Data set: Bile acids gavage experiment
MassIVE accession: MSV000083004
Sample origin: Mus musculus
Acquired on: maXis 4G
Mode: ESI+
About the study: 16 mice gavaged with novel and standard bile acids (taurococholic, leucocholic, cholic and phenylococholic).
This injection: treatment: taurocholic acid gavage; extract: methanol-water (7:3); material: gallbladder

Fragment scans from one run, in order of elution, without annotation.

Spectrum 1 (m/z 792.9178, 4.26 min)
m=126.0242 i=58
m=128.0219 i=27
m=195.0541 i=16
m=337.2404 i=28
m=338.2540 i=16
m=355.2565 i=31
m=382.2077 i=24
m=462.2697 i=225
m=463.2706 i=68
m=464.2645 i=18
m=478.2520 i=18
m=480.2760 i=1000
m=481.2784 i=287
m=482.2718 i=101
m=483.2691 i=17
m=498.2851 i=159
m=499.2878 i=42
m=500.2858 i=38
m=515.2509 i=15
m=516.2949 i=218
m=517.2983 i=31
m=526.3181 i=18
m=533.3232 i=67
m=534.3099 i=23
m=538.2797 i=345
m=539.2823 i=185
m=540.2800 i=37
m=554.2573 i=22

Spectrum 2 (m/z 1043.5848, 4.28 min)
m=337.2549 i=22
m=462.2692 i=100
m=463.2590 i=35
m=478.2554 i=21
m=480.2756 i=1000
m=481.2784 i=306
m=482.2766 i=86
m=483.2783 i=40
m=498.2849 i=269
m=499.2864 i=81
m=500.2911 i=49
m=516.2950 i=600
m=517.2962 i=119
m=518.2969 i=31
m=519.2865 i=19
m=519.3133 i=20
m=532.2999 i=36
m=533.3246 i=103
m=534.3306 i=57
m=538.2789 i=317
m=539.2344 i=19
m=539.2877 i=101
m=540.2834 i=30
m=1031.5911 i=821
m=1032.5908 i=481
m=1033.5928 i=234
m=1034.5969 i=107
m=1035.6003 i=20

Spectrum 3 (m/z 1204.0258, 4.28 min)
m=311.0883 i=34
m=462.2581 i=46
m=480.2765 i=454
m=481.2864 i=111
m=482.2625 i=40
m=498.2880 i=104
m=499.2944 i=46
m=502.2809 i=42
m=516.2969 i=224
m=517.3092 i=70
m=533.3533 i=24
m=1014.5916 i=35
m=1031.4602 i=39
m=1031.5941 i=1000
m=1032.5973 i=535
m=1033.5958 i=330
m=1034.6023 i=98
m=1035.6364 i=25

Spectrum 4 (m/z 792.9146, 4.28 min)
m=126.0246 i=100
m=185.1400 i=26
m=337.2532 i=41
m=338.2522 i=20
m=355.2632 i=61
m=415.3288 i=18
m=462.2643 i=243
m=463.2650 i=117
m=464.2512 i=33
m=480.2754 i=1000
m=481.2245 i=21
m=481.2761 i=271
m=482.2810 i=89
m=483.2896 i=21
m=484.2712 i=19
m=498.2854 i=221
m=499.2910 i=59
m=500.2835 i=31
m=502.2701 i=22
m=503.2474 i=19
m=516.2968 i=236
m=517.3033 i=48
m=520.2582 i=32
m=533.3226 i=38
m=538.2759 i=504
m=539.2880 i=113
m=540.2868 i=32
m=541.2856 i=23

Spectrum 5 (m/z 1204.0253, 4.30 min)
m=311.0645 i=48
m=332.1952 i=33
m=480.2793 i=349
m=481.2740 i=82
m=486.2161 i=33
m=498.2845 i=112
m=499.2869 i=44
m=514.2841 i=97
m=516.2955 i=218
m=518.2833 i=33
m=1018.5596 i=37
m=1029.5557 i=58
m=1030.5857 i=37
m=1031.5890 i=1000
m=1032.5975 i=426
m=1033.6112 i=400
m=1034.5654 i=54
m=1034.6222 i=141
m=1035.5686 i=49

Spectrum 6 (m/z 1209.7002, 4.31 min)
m=331.1883 i=48
m=480.2772 i=316
m=481.2799 i=119
m=482.2531 i=56
m=482.2922 i=64
m=498.2889 i=136
m=499.2859 i=84
m=516.2881 i=152
m=517.3207 i=61
m=518.2869 i=55
m=533.3187 i=59
m=550.3077 i=51
m=1031.5975 i=1000
m=1032.5986 i=658
m=1033.5128 i=69
m=1033.5913 i=253
m=1034.5951 i=209
m=1053.5649 i=82
m=1054.5724 i=141
m=1055.6002 i=55

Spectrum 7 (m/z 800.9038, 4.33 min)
m=331.2724 i=40
m=450.2654 i=46
m=462.0605 i=43
m=462.2642 i=172
m=463.2641 i=83
m=464.2823 i=78
m=478.2603 i=50
m=480.2775 i=1000
m=481.2781 i=337
m=482.2737 i=65
m=482.3213 i=66
m=496.2662 i=87
m=498.2804 i=216
m=499.2995 i=49
m=512.1893 i=38
m=514.2758 i=43
m=516.2253 i=39
m=516.3037 i=156
m=517.1810 i=48
m=518.3129 i=38
m=533.3015 i=46
m=534.3185 i=44
m=536.2663 i=70
m=538.2778 i=190
m=539.2789 i=112
m=540.2691 i=88
m=554.2688 i=63
m=797.3960 i=45

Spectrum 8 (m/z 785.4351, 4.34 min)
m=126.0241 i=48
m=337.2475 i=28
m=355.2578 i=18
m=462.2647 i=200
m=463.2605 i=65
m=478.2625 i=42
m=479.2644 i=14
m=480.2756 i=1000
m=481.2798 i=312
m=482.2765 i=92
m=483.2773 i=28
m=496.2719 i=30
m=498.2875 i=234
m=499.2929 i=103
m=500.2869 i=35
m=514.2729 i=17
m=515.2969 i=14
m=516.3005 i=150
m=517.3000 i=39
m=518.2892 i=28
m=520.2744 i=34
m=533.3234 i=30
m=534.3316 i=15
m=536.2645 i=38
m=538.2792 i=367
m=539.2822 i=106
m=540.2648 i=21
m=541.2805 i=17

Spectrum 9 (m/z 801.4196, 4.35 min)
m=126.0277 i=137
m=337.2556 i=51
m=355.2722 i=60
m=462.2651 i=321
m=463.2560 i=78
m=463.2916 i=44
m=480.2766 i=1000
m=481.1923 i=44
m=481.2802 i=267
m=482.2935 i=163
m=496.2752 i=55
m=497.2850 i=46
m=498.2864 i=173
m=499.2877 i=75
m=500.2888 i=63
m=514.2902 i=43
m=515.2870 i=43
m=516.1791 i=48
m=516.2900 i=139
m=517.1853 i=59
m=517.3130 i=73
m=531.3079 i=47
m=533.3217 i=75
m=534.2103 i=42
m=536.2668 i=65
m=538.2761 i=196
m=539.2772 i=142
m=554.2731 i=63

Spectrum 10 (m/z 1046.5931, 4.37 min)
m=462.2581 i=143
m=478.2565 i=127
m=480.2791 i=1000
m=481.2799 i=317
m=482.2722 i=68
m=496.2682 i=384
m=497.2759 i=178
m=498.2875 i=552
m=499.2911 i=124
m=500.2923 i=101
m=514.2778 i=290
m=515.2950 i=158
m=516.2984 i=548
m=517.3014 i=212
m=531.3093 i=301
m=532.2932 i=448
m=533.3265 i=570
m=534.3256 i=74
m=536.2633 i=475
m=538.2832 i=587
m=539.2747 i=145
m=1012.5729 i=65
m=1013.5868 i=91
m=1029.5543 i=222
m=1030.5806 i=152
m=1031.5918 i=799
m=1032.5995 i=352
m=1033.6063 i=243

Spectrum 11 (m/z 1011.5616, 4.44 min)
m=126.0266 i=25
m=335.2346 i=43
m=353.1800 i=16
m=353.2508 i=31
m=355.2594 i=24
m=460.2547 i=36
m=462.2641 i=79
m=463.2749 i=17
m=464.2958 i=34
m=478.2071 i=22
m=478.2643 i=159
m=479.2721 i=53
m=480.2748 i=334
m=481.2824 i=44
m=482.2820 i=42
m=496.2725 i=1000
m=497.2191 i=20
m=497.2725 i=347
m=498.2745 i=116
m=499.2859 i=28
m=514.2863 i=38
m=516.2918 i=28
m=529.3789 i=16
m=796.3621 i=16
m=884.5394 i=27
m=886.5650 i=33
m=887.5695 i=56
m=1011.5573 i=40

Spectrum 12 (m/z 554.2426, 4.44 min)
m=148.0064 i=543
m=149.0081 i=88
m=153.0933 i=50
m=155.9760 i=44
m=157.1020 i=49
m=162.1416 i=47
m=179.0520 i=44
m=187.1530 i=56
m=318.2155 i=52
m=335.2274 i=45
m=337.2549 i=106
m=410.2628 i=46
m=411.2464 i=88
m=462.2638 i=133
m=480.2757 i=47
m=502.2773 i=57
m=516.1917 i=70
m=518.2302 i=180
m=520.2828 i=107
m=534.2091 i=122
m=535.2265 i=50
m=536.1719 i=86
m=536.2259 i=149
m=539.2801 i=73
m=540.2322 i=46
m=540.2775 i=51
m=552.2305 i=809
m=554.2403 i=1000

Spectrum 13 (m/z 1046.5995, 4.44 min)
m=126.0242 i=40
m=460.2514 i=43
m=462.2633 i=101
m=463.2678 i=43
m=478.2596 i=100
m=480.2770 i=507
m=481.2769 i=137
m=496.2708 i=1000
m=497.2183 i=25
m=497.2774 i=199
m=498.2794 i=250
m=499.2886 i=45
m=514.2816 i=84
m=515.2907 i=34
m=516.2952 i=167
m=517.2944 i=55
m=518.2549 i=147
m=519.2598 i=27
m=531.3182 i=53
m=533.3215 i=43
m=536.2648 i=197
m=537.2727 i=53
m=538.2746 i=156
m=539.2806 i=47
m=1011.5836 i=44
m=1012.5701 i=31
m=1013.5644 i=39
m=1031.5891 i=38

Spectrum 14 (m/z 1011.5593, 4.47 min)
m=126.0247 i=22
m=316.1640 i=20
m=335.2344 i=44
m=337.2539 i=31
m=353.2488 i=31
m=450.2630 i=27
m=460.2538 i=37
m=462.2688 i=97
m=463.2599 i=29
m=464.1864 i=20
m=464.2838 i=246
m=465.2812 i=29
m=478.2558 i=177
m=479.2644 i=48
m=480.2748 i=408
m=481.2752 i=103
m=482.2937 i=33
m=496.2091 i=28
m=496.2700 i=1000
m=497.2744 i=383
m=498.2847 i=191
m=499.2691 i=27
m=514.2927 i=24
m=516.2968 i=41
m=629.3947 i=21
m=884.5342 i=30
m=886.5215 i=37
m=886.5497 i=46

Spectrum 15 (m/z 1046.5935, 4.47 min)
m=126.0261 i=49
m=460.2551 i=33
m=462.2606 i=100
m=464.2684 i=31
m=478.2584 i=66
m=480.2762 i=524
m=481.2762 i=141
m=482.2603 i=36
m=496.2716 i=1000
m=497.2700 i=302
m=498.2800 i=178
m=499.2962 i=54
m=500.2853 i=38
m=514.2821 i=55
m=516.2983 i=193
m=517.2966 i=43
m=518.2511 i=174
m=519.2518 i=45
m=531.3013 i=40
m=533.3190 i=35
m=536.2635 i=130
m=538.2727 i=103
m=539.2765 i=36
m=991.5483 i=32
m=1011.5728 i=41
m=1012.5720 i=52
m=1031.5604 i=31
m=1031.6177 i=45

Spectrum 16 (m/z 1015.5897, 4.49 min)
m=126.0242 i=88
m=337.2517 i=31
m=462.2693 i=262
m=463.2675 i=55
m=464.1917 i=24
m=464.2826 i=525
m=465.2835 i=229
m=466.2807 i=60
m=478.2520 i=77
m=479.2643 i=50
m=480.2769 i=1000
m=481.2340 i=25
m=481.2807 i=340
m=482.2843 i=143
m=483.2949 i=35
m=496.2696 i=462
m=497.2742 i=165
m=498.2842 i=301
m=499.2886 i=128
m=500.2979 i=51
m=501.2978 i=23
m=514.2745 i=23
m=516.2996 i=162
m=517.3016 i=33
m=538.2848 i=20
m=641.2922 i=22
m=886.5518 i=28
m=1015.5932 i=82

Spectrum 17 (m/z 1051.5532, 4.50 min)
m=462.2650 i=136
m=464.2797 i=197
m=465.2693 i=67
m=479.2645 i=52
m=480.2791 i=667
m=481.2827 i=310
m=482.2981 i=41
m=496.2734 i=281
m=497.2767 i=139
m=498.2886 i=178
m=500.2987 i=48
m=516.2946 i=239
m=517.3008 i=60
m=518.2559 i=178
m=518.3035 i=51
m=519.2690 i=128
m=520.2634 i=68
m=521.2773 i=49
m=522.2813 i=180
m=523.2970 i=43
m=533.3283 i=77
m=536.2689 i=177
m=537.2739 i=86
m=538.2821 i=1000
m=539.2823 i=282
m=540.2737 i=75
m=1031.6016 i=63
m=1032.6019 i=57

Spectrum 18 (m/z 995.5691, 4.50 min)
m=126.0265 i=44
m=133.1067 i=45
m=353.2473 i=38
m=372.2169 i=40
m=400.1909 i=38
m=460.2483 i=65
m=464.2798 i=1000
m=465.2791 i=202
m=478.2622 i=116
m=479.2607 i=80
m=480.2613 i=70
m=481.2749 i=73
m=482.2944 i=207
m=483.2433 i=43
m=483.3009 i=51
m=496.2705 i=576
m=497.2799 i=165
m=498.2901 i=107
m=500.2981 i=88
m=871.5585 i=92
m=880.8064 i=40

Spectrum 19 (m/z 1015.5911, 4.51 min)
m=126.0267 i=65
m=128.0171 i=27
m=288.1259 i=24
m=373.2626 i=22
m=460.2426 i=22
m=462.2626 i=290
m=463.2718 i=68
m=464.2805 i=572
m=465.2870 i=86
m=466.2696 i=55
m=478.2640 i=79
m=479.2580 i=33
m=480.2201 i=50
m=480.2774 i=1000
m=481.2845 i=285
m=482.2900 i=192
m=483.3001 i=50
m=496.2696 i=211
m=497.2677 i=59
m=498.2267 i=28
m=498.2858 i=323
m=499.2890 i=74
m=500.2974 i=80
m=514.2734 i=38
m=516.2979 i=100
m=517.2994 i=26
m=846.3518 i=25
m=1015.5805 i=25

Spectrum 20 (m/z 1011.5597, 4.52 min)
m=118.0907 i=55
m=126.0232 i=52
m=129.1067 i=52
m=136.0779 i=49
m=187.1417 i=68
m=355.2672 i=58
m=435.2140 i=50
m=460.2502 i=63
m=461.2502 i=131
m=462.2667 i=239
m=463.2746 i=124
m=464.2803 i=570
m=478.2603 i=281
m=479.2670 i=166
m=480.2768 i=1000
m=481.2331 i=49
m=481.2781 i=129
m=482.2849 i=134
m=496.2693 i=312
m=497.2651 i=192
m=498.2796 i=161
m=498.3252 i=55
m=514.2842 i=54
m=515.2906 i=82
m=516.2906 i=68
m=539.2997 i=75
m=629.3851 i=52

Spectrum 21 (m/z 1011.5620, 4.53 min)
m=126.0221 i=60
m=298.1456 i=61
m=335.2361 i=100
m=337.2472 i=64
m=337.7140 i=52
m=382.2347 i=74
m=460.2495 i=273
m=461.2649 i=96
m=462.2622 i=751
m=463.2542 i=155
m=464.2880 i=287
m=465.2921 i=90
m=478.2620 i=259
m=479.2679 i=181
m=480.2775 i=1000
m=481.2816 i=256
m=482.3108 i=78
m=496.2687 i=487
m=497.2361 i=77
m=497.2763 i=169
m=498.2914 i=481
m=499.2878 i=143
m=500.2995 i=66
m=514.2780 i=130
m=515.2928 i=70
m=516.3066 i=74
m=517.3006 i=51

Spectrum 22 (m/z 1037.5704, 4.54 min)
m=337.2500 i=128
m=462.2637 i=583
m=463.2664 i=308
m=464.2635 i=250
m=478.2558 i=116
m=480.2757 i=1000
m=481.2754 i=716
m=482.2778 i=397
m=483.2824 i=101
m=496.2768 i=225
m=497.2805 i=135
m=498.2857 i=473
m=499.2927 i=354
m=500.2814 i=397
m=514.2791 i=145
m=516.2941 i=452
m=517.3001 i=169
m=518.3041 i=287
m=519.3005 i=116
m=520.2733 i=114
m=521.2626 i=101
m=522.2816 i=161
m=531.3142 i=110
m=533.3325 i=117
m=536.2590 i=408
m=538.2773 i=807
m=539.2823 i=202
m=1033.5668 i=90

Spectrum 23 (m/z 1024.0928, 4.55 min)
m=460.2578 i=44
m=462.2654 i=249
m=464.2667 i=68
m=465.2866 i=32
m=480.2784 i=411
m=481.2779 i=116
m=482.2798 i=90
m=496.2681 i=38
m=497.2610 i=52
m=498.2859 i=896
m=499.2841 i=172
m=500.2933 i=83
m=501.2919 i=53
m=514.2906 i=103
m=516.2958 i=1000
m=517.2996 i=310
m=517.3459 i=60
m=518.2993 i=124
m=533.3222 i=35
m=538.2369 i=34
m=538.2888 i=63
m=1011.5547 i=39
m=1012.5656 i=40
m=1013.5922 i=39
m=1015.5914 i=295
m=1016.5947 i=317
m=1017.6005 i=130
m=1018.6144 i=35

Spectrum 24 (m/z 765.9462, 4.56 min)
m=221.8407 i=18
m=288.1158 i=21
m=328.1562 i=24
m=337.2487 i=93
m=338.2586 i=28
m=339.2514 i=22
m=460.2578 i=39
m=462.1461 i=20
m=462.2657 i=1000
m=463.2702 i=310
m=464.2750 i=195
m=465.2879 i=76
m=478.2625 i=20
m=480.2750 i=689
m=481.2798 i=180
m=482.2846 i=64
m=483.2901 i=22
m=496.2786 i=45
m=498.2888 i=673
m=499.2862 i=194
m=500.2803 i=49
m=501.3036 i=24
m=514.2772 i=39
m=516.2958 i=337
m=517.2999 i=130
m=518.2838 i=21
m=518.3110 i=27
m=519.3160 i=25

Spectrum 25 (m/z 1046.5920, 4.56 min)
m=462.2653 i=191
m=463.2697 i=60
m=480.2748 i=274
m=481.2728 i=40
m=498.2847 i=398
m=499.2889 i=96
m=500.2876 i=48
m=516.2973 i=581
m=517.3015 i=228
m=518.3001 i=62
m=531.3096 i=43
m=533.3242 i=477
m=534.3255 i=164
m=535.3199 i=40
m=536.2809 i=30
m=538.2868 i=129
m=539.2925 i=58
m=540.2740 i=29
m=1013.6013 i=26
m=1015.6064 i=36
m=1016.5974 i=31
m=1029.5591 i=52
m=1030.5884 i=39
m=1031.5925 i=1000
m=1032.5979 i=600
m=1033.5970 i=234
m=1034.5978 i=75
m=1035.6069 i=29

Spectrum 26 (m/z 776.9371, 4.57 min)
m=319.2376 i=13
m=337.2507 i=104
m=338.2524 i=36
m=462.2655 i=1000
m=463.2683 i=346
m=464.2650 i=98
m=465.2680 i=28
m=480.2757 i=674
m=481.2795 i=243
m=482.2778 i=68
m=483.2773 i=15
m=498.2856 i=592
m=499.2895 i=225
m=500.2871 i=68
m=501.2910 i=19
m=516.2971 i=318
m=517.3004 i=145
m=518.2971 i=41
m=538.2810 i=46
m=539.2824 i=11

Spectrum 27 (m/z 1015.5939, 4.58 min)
m=337.2505 i=114
m=339.2568 i=10
m=462.1969 i=18
m=462.2655 i=1000
m=463.2678 i=250
m=464.2676 i=102
m=465.2788 i=31
m=466.2855 i=16
m=480.2763 i=630
m=481.2778 i=252
m=482.2749 i=64
m=496.2746 i=11
m=498.2874 i=547
m=499.2916 i=145
m=500.2882 i=40
m=516.2416 i=16
m=516.2988 i=212
m=517.2971 i=97
m=518.2969 i=24
m=1015.6068 i=24

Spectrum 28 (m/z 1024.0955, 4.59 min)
m=159.1190 i=29
m=462.2600 i=196
m=464.2667 i=59
m=465.2891 i=37
m=478.2476 i=35
m=480.2724 i=389
m=481.2750 i=102
m=482.2336 i=37
m=482.2791 i=70
m=486.7523 i=40
m=498.2870 i=767
m=499.2895 i=183
m=500.2927 i=66
m=501.2997 i=62
m=514.2871 i=38
m=516.3009 i=1000
m=517.2991 i=455
m=518.3052 i=111
m=533.3210 i=42
m=1011.5532 i=41
m=1015.6000 i=518
m=1015.7028 i=32
m=1016.4965 i=30
m=1016.6060 i=183
m=1017.6010 i=172
m=1018.6085 i=45
m=1019.6279 i=70
m=1020.6121 i=27

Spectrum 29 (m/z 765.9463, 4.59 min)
m=227.1442 i=21
m=337.2519 i=147
m=338.2640 i=31
m=354.1645 i=21
m=355.2751 i=18
m=462.1921 i=20
m=462.2659 i=1000
m=463.2690 i=341
m=464.2236 i=22
m=464.2803 i=289
m=465.2816 i=135
m=466.2838 i=49
m=480.2778 i=910
m=481.2840 i=221
m=482.2138 i=19
m=482.2774 i=91
m=483.2815 i=47
m=496.2621 i=23
m=498.2853 i=805
m=499.2859 i=115
m=500.2269 i=25
m=500.2892 i=127
m=501.2965 i=37
m=514.3102 i=21
m=516.2991 i=438
m=517.3026 i=188
m=518.2928 i=56
m=519.3087 i=29

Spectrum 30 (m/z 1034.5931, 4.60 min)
m=337.2502 i=59
m=338.2541 i=18
m=462.2650 i=958
m=463.2684 i=312
m=464.2664 i=88
m=465.2675 i=19
m=480.2758 i=933
m=481.2791 i=289
m=482.2779 i=88
m=483.2797 i=16
m=498.2862 i=1000
m=499.2893 i=338
m=500.2870 i=103
m=501.2897 i=23
m=516.2966 i=550
m=517.3002 i=175
m=518.2977 i=54
m=519.2999 i=13
m=538.2784 i=11
m=1013.5801 i=38
m=1014.5810 i=27
m=1015.5887 i=16
m=1031.5913 i=390
m=1032.5945 i=250
m=1034.5942 i=41

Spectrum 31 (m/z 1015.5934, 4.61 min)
m=150.1006 i=12
m=208.8214 i=18
m=296.2113 i=13
m=319.2410 i=13
m=337.2490 i=77
m=338.2511 i=39
m=460.2460 i=15
m=462.1729 i=16
m=462.2639 i=1000
m=463.2676 i=252
m=464.2157 i=16
m=464.2784 i=113
m=465.2865 i=26
m=478.2611 i=20
m=480.2738 i=705
m=481.2800 i=234
m=482.2752 i=60
m=483.2832 i=21
m=496.2210 i=13
m=498.2858 i=625
m=499.2294 i=20
m=499.2892 i=205
m=500.2858 i=71
m=516.2940 i=284
m=517.2992 i=71
m=518.3101 i=37
m=519.3010 i=17
m=1015.6049 i=29

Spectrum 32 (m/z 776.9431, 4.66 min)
m=319.2400 i=16
m=337.2491 i=101
m=338.2545 i=38
m=339.2578 i=10
m=462.2646 i=1000
m=463.2691 i=346
m=464.2676 i=107
m=465.2682 i=23
m=480.2761 i=692
m=481.2784 i=250
m=482.2780 i=71
m=498.2856 i=637
m=499.2884 i=243
m=500.2859 i=73
m=501.2852 i=14
m=516.2955 i=343
m=517.3000 i=130
m=518.2990 i=44
m=538.2817 i=36
m=539.2812 i=18

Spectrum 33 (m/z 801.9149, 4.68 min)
m=337.2444 i=71
m=338.2678 i=68
m=354.1607 i=34
m=462.2650 i=1000
m=463.2706 i=250
m=464.2714 i=133
m=480.1609 i=44
m=480.2724 i=549
m=480.4124 i=41
m=481.2975 i=72
m=498.2904 i=523
m=499.2840 i=180
m=500.3076 i=37
m=501.3031 i=38
m=516.2955 i=340
m=517.2966 i=210
m=518.2974 i=49
m=520.1553 i=37
m=522.3026 i=38
m=533.1885 i=42
m=533.2277 i=41
m=533.3259 i=119
m=538.2794 i=198
m=539.2780 i=64
m=540.2944 i=47
m=551.2073 i=55
m=560.2587 i=39
m=578.3030 i=35

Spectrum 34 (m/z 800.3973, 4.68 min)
m=319.2418 i=67
m=337.2494 i=142
m=338.2642 i=46
m=462.1771 i=43
m=462.2666 i=1000
m=463.2676 i=287
m=464.2808 i=65
m=466.2755 i=58
m=480.2748 i=601
m=481.2807 i=310
m=482.2784 i=68
m=483.2909 i=53
m=498.2242 i=57
m=498.2854 i=894
m=499.2900 i=163
m=500.2892 i=54
m=516.2980 i=625
m=517.2990 i=260
m=518.3018 i=104
m=520.2744 i=41
m=533.3223 i=281
m=534.1857 i=60
m=534.3296 i=86
m=535.2832 i=76
m=538.2768 i=435
m=539.2816 i=121
m=551.1871 i=151
m=552.2145 i=51

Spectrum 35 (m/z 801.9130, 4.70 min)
m=337.2585 i=57
m=442.9149 i=35
m=462.2673 i=1000
m=463.2672 i=289
m=464.2727 i=67
m=465.2979 i=43
m=480.2783 i=529
m=481.2736 i=157
m=482.2758 i=42
m=498.2183 i=41
m=498.2818 i=620
m=499.2857 i=240
m=500.2885 i=135
m=501.2820 i=69
m=516.2993 i=536
m=517.3013 i=112
m=518.3052 i=46
m=533.3237 i=305
m=534.1901 i=38
m=534.3182 i=103
m=535.3227 i=38
m=538.0742 i=36
m=538.2804 i=340
m=539.2825 i=81
m=540.2835 i=79
m=551.2001 i=62
m=560.2404 i=53
m=561.2601 i=43

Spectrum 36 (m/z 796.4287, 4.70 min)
m=175.1498 i=32
m=319.2360 i=34
m=337.2551 i=85
m=413.2668 i=48
m=462.1772 i=31
m=462.2659 i=603
m=463.2658 i=150
m=464.2701 i=93
m=480.2242 i=40
m=480.2747 i=397
m=481.2797 i=181
m=482.2686 i=86
m=496.2636 i=42
m=498.2878 i=540
m=499.2852 i=220
m=500.2856 i=74
m=516.2968 i=588
m=517.2954 i=192
m=518.2945 i=67
m=520.2785 i=82
m=533.3206 i=226
m=534.3231 i=82
m=538.2793 i=1000
m=539.2804 i=245
m=540.2783 i=120
m=541.2816 i=59
m=560.2320 i=45
m=560.2855 i=44

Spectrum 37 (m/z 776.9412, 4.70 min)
m=126.0221 i=10
m=213.1652 i=11
m=319.2414 i=33
m=337.2526 i=123
m=338.2549 i=28
m=366.1658 i=12
m=420.2120 i=11
m=462.2659 i=1000
m=463.2673 i=317
m=464.2655 i=93
m=465.2671 i=23
m=480.2762 i=667
m=481.2795 i=224
m=482.2861 i=58
m=483.2706 i=16
m=498.2850 i=657
m=499.2920 i=242
m=500.2902 i=52
m=501.2924 i=25
m=516.2974 i=366
m=517.3003 i=128
m=518.2996 i=33
m=522.2834 i=13
m=538.2812 i=38
m=539.2740 i=23

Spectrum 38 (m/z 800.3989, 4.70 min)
m=156.0423 i=42
m=337.2556 i=60
m=339.2663 i=53
m=462.2647 i=1000
m=463.2717 i=302
m=464.2785 i=130
m=480.2758 i=917
m=481.2856 i=156
m=482.2841 i=105
m=498.2865 i=791
m=499.2499 i=69
m=499.2908 i=239
m=500.2862 i=88
m=516.1986 i=54
m=516.2988 i=921
m=517.3102 i=184
m=518.3021 i=126
m=533.1975 i=53
m=533.2527 i=44
m=533.3328 i=270
m=535.3196 i=52
m=538.2736 i=300
m=539.2864 i=243
m=540.2812 i=53
m=551.1910 i=78
m=553.1884 i=49
m=560.2437 i=71
m=561.2675 i=60

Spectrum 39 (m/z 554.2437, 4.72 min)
m=132.1042 i=14
m=137.0917 i=15
m=148.0048 i=126
m=177.1287 i=18
m=197.1348 i=19
m=320.2373 i=14
m=337.2476 i=15
m=395.1937 i=18
m=395.2520 i=51
m=396.2539 i=15
m=413.2713 i=58
m=414.2616 i=21
m=449.6690 i=15
m=462.2603 i=24
m=484.2522 i=63
m=485.2542 i=34
m=500.2237 i=38
m=502.2610 i=86
m=503.2766 i=19
m=518.2305 i=36
m=519.2357 i=30
m=520.2651 i=63
m=521.2763 i=47
m=533.1865 i=19
m=536.2307 i=119
m=537.2324 i=26
m=538.2726 i=46
m=554.2428 i=1000

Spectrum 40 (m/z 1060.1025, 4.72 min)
m=462.2606 i=221
m=463.2675 i=91
m=480.2722 i=183
m=482.2820 i=49
m=498.2865 i=539
m=501.2786 i=48
m=516.2451 i=68
m=516.2988 i=724
m=517.3022 i=194
m=518.2934 i=97
m=533.3232 i=1000
m=534.3264 i=238
m=535.3401 i=59
m=536.3262 i=54
m=538.2813 i=102
m=539.2838 i=62
m=540.2763 i=51
m=560.2444 i=58
m=1031.5846 i=490
m=1032.5990 i=316
m=1033.6099 i=165
m=1034.6018 i=67
m=1048.6139 i=49
m=1051.5507 i=51
m=1053.5801 i=365
m=1054.5857 i=124
m=1055.5233 i=52
m=1055.5845 i=87

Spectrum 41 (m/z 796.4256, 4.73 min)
m=126.0205 i=39
m=337.2551 i=34
m=413.2645 i=83
m=462.2661 i=491
m=463.2683 i=179
m=464.2660 i=75
m=465.2918 i=49
m=480.2739 i=493
m=481.2852 i=165
m=482.2780 i=99
m=498.2871 i=544
m=499.2924 i=164
m=500.2864 i=37
m=503.2279 i=31
m=516.3005 i=400
m=517.3107 i=172
m=520.2689 i=110
m=521.2762 i=31
m=530.7802 i=33
m=533.3235 i=179
m=534.3154 i=123
m=538.2186 i=34
m=538.2800 i=1000
m=539.2812 i=381
m=540.2895 i=83
m=551.1844 i=47
m=554.2601 i=31
m=556.2612 i=36

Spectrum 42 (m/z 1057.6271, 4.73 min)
m=413.2796 i=58
m=462.2632 i=207
m=463.2773 i=57
m=480.2833 i=377
m=498.2869 i=647
m=499.2946 i=73
m=516.3005 i=567
m=517.2975 i=222
m=518.3048 i=76
m=520.2778 i=60
m=533.3280 i=977
m=534.3335 i=204
m=535.3181 i=73
m=538.2795 i=1000
m=539.2859 i=513
m=540.2775 i=111
m=541.2866 i=57
m=1031.5964 i=676
m=1032.4878 i=60
m=1032.5953 i=558
m=1033.5906 i=312
m=1034.5760 i=68
m=1039.5385 i=57
m=1043.1285 i=64
m=1048.6133 i=70
m=1053.5654 i=651
m=1054.5726 i=574
m=1055.5858 i=158

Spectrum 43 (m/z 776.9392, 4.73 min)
m=126.0225 i=16
m=319.2477 i=18
m=337.2510 i=88
m=338.2607 i=28
m=352.1631 i=15
m=462.2662 i=1000
m=463.2695 i=277
m=464.2692 i=96
m=465.2658 i=23
m=480.2771 i=603
m=481.2792 i=228
m=482.2776 i=81
m=483.2744 i=13
m=498.2874 i=583
m=499.2203 i=17
m=499.2907 i=197
m=500.2924 i=72
m=501.2980 i=25
m=516.2302 i=10
m=516.2963 i=319
m=517.3011 i=115
m=518.2948 i=41
m=533.3192 i=11
m=538.2873 i=45

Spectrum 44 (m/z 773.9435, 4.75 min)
m=319.2404 i=13
m=337.2570 i=65
m=338.2546 i=21
m=340.1522 i=14
m=462.2658 i=1000
m=463.2678 i=264
m=464.2729 i=100
m=465.2752 i=13
m=480.2753 i=668
m=481.2787 i=178
m=482.2805 i=70
m=483.2769 i=33
m=498.1983 i=14
m=498.2888 i=658
m=499.2908 i=226
m=500.2857 i=86
m=501.2874 i=20
m=516.2969 i=326
m=517.2996 i=98
m=518.3050 i=32
m=538.2794 i=34
m=539.2823 i=15

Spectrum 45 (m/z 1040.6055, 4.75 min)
m=462.2637 i=76
m=463.2675 i=154
m=478.2559 i=91
m=480.2731 i=304
m=481.2778 i=111
m=482.3001 i=68
m=498.2866 i=402
m=499.2873 i=160
m=516.2991 i=657
m=517.3015 i=122
m=518.3042 i=116
m=522.2808 i=46
m=522.6641 i=50
m=529.2030 i=61
m=532.0527 i=48
m=533.3279 i=254
m=538.2197 i=64
m=538.2811 i=411
m=539.2795 i=147
m=560.2721 i=72
m=1013.5898 i=53
m=1015.5770 i=101
m=1017.6058 i=61
m=1031.5934 i=1000
m=1032.5986 i=531
m=1033.6013 i=330
m=1034.5892 i=97
m=1037.5927 i=123

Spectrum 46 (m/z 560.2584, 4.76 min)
m=107.0900 i=44
m=123.0553 i=50
m=169.1069 i=44
m=171.1031 i=42
m=271.2076 i=42
m=284.1773 i=42
m=297.2533 i=49
m=337.2509 i=78
m=378.2501 i=41
m=384.1696 i=42
m=462.2598 i=102
m=484.2433 i=40
m=504.2396 i=51
m=516.1926 i=116
m=522.2750 i=41
m=524.2356 i=99
m=557.2560 i=68
m=558.2352 i=185
m=560.2635 i=1000

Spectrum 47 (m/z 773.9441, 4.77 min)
m=289.1767 i=10
m=337.2509 i=84
m=338.2527 i=28
m=462.2663 i=1000
m=463.2674 i=276
m=464.2740 i=105
m=464.3233 i=11
m=465.2557 i=11
m=480.1925 i=15
m=480.2768 i=630
m=481.2786 i=153
m=482.2686 i=46
m=483.2652 i=12
m=496.0193 i=13
m=498.2069 i=19
m=498.2852 i=462
m=499.2910 i=213
m=500.2904 i=42
m=501.2895 i=12
m=516.2964 i=297
m=517.2991 i=87
m=518.2635 i=15
m=518.3039 i=43
m=519.3051 i=13
m=537.2726 i=10
m=538.2749 i=19
m=539.2809 i=23
m=555.2574 i=11

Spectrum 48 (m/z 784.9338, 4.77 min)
m=319.2305 i=49
m=337.2462 i=105
m=462.2677 i=911
m=463.2636 i=276
m=464.2706 i=181
m=480.2772 i=806
m=481.2765 i=212
m=482.2658 i=103
m=498.2857 i=544
m=499.2921 i=231
m=500.2948 i=153
m=502.2695 i=71
m=516.2985 i=523
m=517.3014 i=251
m=518.2548 i=66
m=520.2712 i=95
m=521.2704 i=159
m=538.2033 i=62
m=538.2812 i=1000
m=539.2872 i=605
m=540.2859 i=154

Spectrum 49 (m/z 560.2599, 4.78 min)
m=148.0044 i=94
m=169.1036 i=63
m=337.2621 i=53
m=349.2947 i=61
m=387.0994 i=55
m=398.2454 i=70
m=415.2691 i=76
m=486.2502 i=53
m=517.1960 i=68
m=526.1734 i=68
m=554.1758 i=53
m=554.2623 i=78
m=558.2386 i=179
m=560.2603 i=1000

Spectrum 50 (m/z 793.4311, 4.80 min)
m=295.2332 i=50
m=304.1543 i=60
m=337.2678 i=64
m=462.2668 i=794
m=463.2698 i=109
m=464.2338 i=47
m=464.2766 i=102
m=480.2756 i=581
m=481.2813 i=126
m=482.2568 i=58
m=498.2861 i=445
m=499.3058 i=96
m=516.2997 i=351
m=517.3104 i=72
m=533.3203 i=190
m=534.3165 i=56
m=538.1774 i=49
m=538.2805 i=1000
m=539.2834 i=276
m=540.2825 i=133
m=560.2432 i=45

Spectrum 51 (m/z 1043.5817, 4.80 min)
m=462.2637 i=83
m=464.2537 i=59
m=480.2845 i=314
m=482.2822 i=70
m=498.2387 i=74
m=498.2905 i=541
m=499.2770 i=60
m=500.2477 i=79
m=516.2972 i=1000
m=517.2994 i=334
m=518.3021 i=208
m=522.2774 i=65
m=533.3204 i=533
m=534.3204 i=155
m=538.2732 i=247
m=540.2801 i=116
m=560.2843 i=66
m=923.0325 i=58
m=1011.5916 i=75
m=1029.5621 i=83
m=1031.5850 i=826
m=1032.5905 i=357
m=1033.5918 i=247
